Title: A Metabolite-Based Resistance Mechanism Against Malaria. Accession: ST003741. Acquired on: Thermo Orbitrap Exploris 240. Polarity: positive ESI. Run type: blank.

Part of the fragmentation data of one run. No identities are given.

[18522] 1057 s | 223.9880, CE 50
strong (>30%): 50.0341 92.7391

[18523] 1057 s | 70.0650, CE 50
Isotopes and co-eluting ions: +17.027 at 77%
strong (>30%): 70.0652
medium (5-30%): 46.3833

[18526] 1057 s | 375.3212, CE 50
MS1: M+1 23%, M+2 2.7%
strong (>30%): 183.6501 315.0250

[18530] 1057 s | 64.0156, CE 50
strong (>30%): 41.1344 41.6100 43.2098 49.9035 49.9429

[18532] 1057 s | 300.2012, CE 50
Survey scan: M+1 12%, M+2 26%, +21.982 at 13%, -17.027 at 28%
strong (>30%): 62.7304 64.5791 66.3294 68.3132 85.4007 94.3115 235.2236 247.4578

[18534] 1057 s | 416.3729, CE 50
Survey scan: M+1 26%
strong (>30%): 163.1456 192.8388 206.1800 413.7374

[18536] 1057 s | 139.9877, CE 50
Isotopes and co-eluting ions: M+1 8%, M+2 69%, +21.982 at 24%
strong (>30%): 57.9348 94.2798 116.9718
medium (5-30%): 48.5360

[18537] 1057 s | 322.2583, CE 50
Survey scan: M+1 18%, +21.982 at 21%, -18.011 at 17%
strong (>30%): 51.1475 56.8007 94.2888 147.5603 320.4922

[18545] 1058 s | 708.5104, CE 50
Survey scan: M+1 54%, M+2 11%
strong (>30%): 327.0766 383.1406 439.2042 495.2635 551.3293
medium (5-30%): 548.4488 600.4600 607.3839

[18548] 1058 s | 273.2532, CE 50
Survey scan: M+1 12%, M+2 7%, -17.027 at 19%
strong (>30%): 67.8390 180.0813 257.8629

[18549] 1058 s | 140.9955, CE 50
strong (>30%): 81.2071 117.9703 138.2257

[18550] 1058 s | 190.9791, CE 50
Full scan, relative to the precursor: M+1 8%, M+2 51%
strong (>30%): 47.8551 64.5003 140.7504 143.6330

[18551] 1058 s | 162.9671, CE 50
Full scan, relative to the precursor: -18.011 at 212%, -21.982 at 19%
strong (>30%): 45.4080 58.8437 60.9003 61.8449 79.9240 82.8104 91.5003 93.6824 105.8598

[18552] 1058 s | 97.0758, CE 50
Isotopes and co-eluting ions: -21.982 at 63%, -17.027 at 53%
strong (>30%): 97.0759
medium (5-30%): 40.1908 40.8638 41.2031 94.5446

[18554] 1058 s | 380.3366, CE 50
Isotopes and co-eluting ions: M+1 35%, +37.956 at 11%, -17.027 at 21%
strong (>30%): 97.5832 126.5621 149.3407 206.7892 250.2906 305.2079

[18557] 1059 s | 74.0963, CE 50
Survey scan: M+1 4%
strong (>30%): 74.0963
medium (5-30%): 46.0650

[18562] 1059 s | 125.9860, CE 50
strong (>30%): 46.7314 76.8565 82.6951 112.5556

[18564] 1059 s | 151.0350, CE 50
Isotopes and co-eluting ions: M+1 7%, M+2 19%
strong (>30%): 45.0335 82.0136 110.0088
medium (5-30%): 50.9269 64.0288

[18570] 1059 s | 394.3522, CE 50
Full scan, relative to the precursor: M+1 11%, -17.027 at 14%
strong (>30%): 50.2075 74.8530 115.7902 146.1416

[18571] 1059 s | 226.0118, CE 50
strong (>30%): 50.7146 71.4706 89.9468 94.4033 216.6428

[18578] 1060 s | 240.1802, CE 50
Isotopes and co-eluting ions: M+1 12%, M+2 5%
strong (>30%): 71.5292 72.8773 141.3664

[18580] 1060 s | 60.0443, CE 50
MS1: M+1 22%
strong (>30%): 43.0178 60.0443
weak (<5%): 42.0338

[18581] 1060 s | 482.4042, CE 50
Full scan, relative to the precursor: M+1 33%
strong (>30%): 271.6473 473.5896

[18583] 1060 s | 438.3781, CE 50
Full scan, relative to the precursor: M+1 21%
strong (>30%): 55.7453 64.1925 91.7932 98.9625 128.5016 194.6301 292.5038 354.6269

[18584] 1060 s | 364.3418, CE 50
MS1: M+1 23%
strong (>30%): 55.6633 135.5066 182.3606 201.4129

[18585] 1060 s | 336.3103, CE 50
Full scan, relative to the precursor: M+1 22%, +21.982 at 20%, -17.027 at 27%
strong (>30%): 69.1646 270.6703

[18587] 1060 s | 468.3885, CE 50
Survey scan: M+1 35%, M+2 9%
strong (>30%): 84.0314 158.1452 250.2602 389.1965 437.0121

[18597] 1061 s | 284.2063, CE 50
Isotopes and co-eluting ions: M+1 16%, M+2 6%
strong (>30%): 59.1215 80.0755 85.5837 88.7106 115.6926 257.0106

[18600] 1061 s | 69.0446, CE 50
strong (>30%): 69.0447
medium (5-30%): 42.3378 59.9303

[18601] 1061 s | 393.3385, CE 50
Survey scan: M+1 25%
strong (>30%): 213.9950 216.9951 322.2538 355.9643

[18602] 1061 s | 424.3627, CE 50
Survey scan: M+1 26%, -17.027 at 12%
strong (>30%): 77.7345 105.9971 110.5508 288.2418

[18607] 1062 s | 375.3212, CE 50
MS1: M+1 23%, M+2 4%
strong (>30%): 54.8338 55.1020 56.3025 56.5855 171.7130 280.8577 287.2334

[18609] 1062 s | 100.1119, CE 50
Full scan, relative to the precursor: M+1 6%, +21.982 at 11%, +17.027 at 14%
strong (>30%): 100.1120
medium (5-30%): 55.0542

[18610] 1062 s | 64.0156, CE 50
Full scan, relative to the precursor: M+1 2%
strong (>30%): 40.2151 42.8502 43.2622 45.2129 46.6561 47.1169 47.1492 49.0350 49.0564 49.1217 50.0597 50.0648 50.7258 50.7614 52.0953 56.2474 57.0774 57.3855 57.5274 57.9047 61.1756 61.8012

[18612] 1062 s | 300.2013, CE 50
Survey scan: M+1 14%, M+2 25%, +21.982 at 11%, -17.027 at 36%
strong (>30%): 65.0095 74.5149 80.8132 89.0597

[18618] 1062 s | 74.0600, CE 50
strong (>30%): 46.0651

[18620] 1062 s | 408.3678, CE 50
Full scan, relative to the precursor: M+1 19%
strong (>30%): 50.5850 87.8308 193.4157

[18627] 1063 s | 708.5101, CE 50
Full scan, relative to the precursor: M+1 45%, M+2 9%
strong (>30%): 327.0768 383.1396 439.2035 495.2671 551.3253 607.3923
medium (5-30%): 107.9557 294.1517

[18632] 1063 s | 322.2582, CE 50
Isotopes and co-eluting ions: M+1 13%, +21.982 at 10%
strong (>30%): 56.2825 77.4431 87.3955 183.1221

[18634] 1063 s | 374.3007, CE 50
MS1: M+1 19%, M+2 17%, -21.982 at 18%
strong (>30%): 60.7908 63.7404 72.0835 154.6635 158.9905 225.7016 233.9892

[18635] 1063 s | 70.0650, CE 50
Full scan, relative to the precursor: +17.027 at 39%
strong (>30%): 70.0649
medium (5-30%): 59.0845

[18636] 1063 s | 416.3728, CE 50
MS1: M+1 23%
strong (>30%): 73.5161 82.2971 94.4340 102.1228 106.3834 124.6186 237.6327

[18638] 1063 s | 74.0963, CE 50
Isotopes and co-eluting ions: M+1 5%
strong (>30%): 74.0964
medium (5-30%): 46.0651

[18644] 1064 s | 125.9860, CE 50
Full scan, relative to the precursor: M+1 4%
strong (>30%): 40.6004 42.1365 52.2791 77.2518 85.0796 100.7363

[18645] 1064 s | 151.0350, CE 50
strong (>30%): 42.0460 45.0335 122.0894 128.0200

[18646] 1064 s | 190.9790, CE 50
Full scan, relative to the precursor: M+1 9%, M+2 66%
strong (>30%): 132.9673 166.3431

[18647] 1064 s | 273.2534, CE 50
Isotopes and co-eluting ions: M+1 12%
strong (>30%): 56.0869 57.0163 58.9102 63.9429 65.0956 66.0986 70.9935 74.9321 76.8801 96.8814 96.9225 101.1079 126.8334 127.0389 160.0818 168.7951 212.9034 233.2902 247.9122 248.0422 254.2065 258.3076

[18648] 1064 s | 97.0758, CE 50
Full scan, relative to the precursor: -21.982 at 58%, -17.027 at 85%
strong (>30%): 97.0762
medium (5-30%): 48.4744 64.8223

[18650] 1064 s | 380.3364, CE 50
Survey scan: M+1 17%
strong (>30%): 55.0354 81.0000 138.8722 286.3313

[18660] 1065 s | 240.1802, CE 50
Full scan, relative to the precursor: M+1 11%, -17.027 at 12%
strong (>30%): 60.5119 70.3216 71.8853 85.0493

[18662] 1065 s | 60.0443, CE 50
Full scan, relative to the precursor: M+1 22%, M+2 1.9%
strong (>30%): 43.0178 60.0443
weak (<5%): 42.0338

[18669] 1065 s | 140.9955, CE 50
strong (>30%): 61.9881 83.9906 97.0764 117.9700

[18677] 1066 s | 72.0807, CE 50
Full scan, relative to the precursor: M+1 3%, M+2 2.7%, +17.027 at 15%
strong (>30%): 55.0543 72.0808

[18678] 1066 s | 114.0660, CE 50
strong (>30%): 44.0493 72.0809 114.0665

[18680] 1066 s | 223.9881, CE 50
strong (>30%): 50.8319 53.8682 64.9857 65.7454 104.2166 172.7600

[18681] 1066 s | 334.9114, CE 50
strong (>30%): 51.0185 73.8319 94.4421 237.1230

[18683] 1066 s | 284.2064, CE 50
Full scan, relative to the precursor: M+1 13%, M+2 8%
strong (>30%): 55.4073 88.7128 90.2539 93.9986 143.9548

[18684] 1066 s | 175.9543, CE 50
strong (>30%): 65.7213 67.7769 96.6149 113.3670 134.9285 158.9508

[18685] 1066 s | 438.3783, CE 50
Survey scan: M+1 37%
strong (>30%): 143.4052 192.8445

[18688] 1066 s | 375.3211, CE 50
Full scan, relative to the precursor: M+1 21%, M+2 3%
strong (>30%): 58.0420 61.9415 91.3993

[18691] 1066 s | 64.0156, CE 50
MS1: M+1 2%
strong (>30%): 41.9281 42.1655 58.7663 61.2008

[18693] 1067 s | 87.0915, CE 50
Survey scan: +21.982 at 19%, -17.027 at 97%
strong (>30%): 43.1424 48.3998 62.7767 74.3495 80.3812 87.0916

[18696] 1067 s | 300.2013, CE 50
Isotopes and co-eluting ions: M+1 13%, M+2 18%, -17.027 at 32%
strong (>30%): 71.1616 88.8813 98.0863
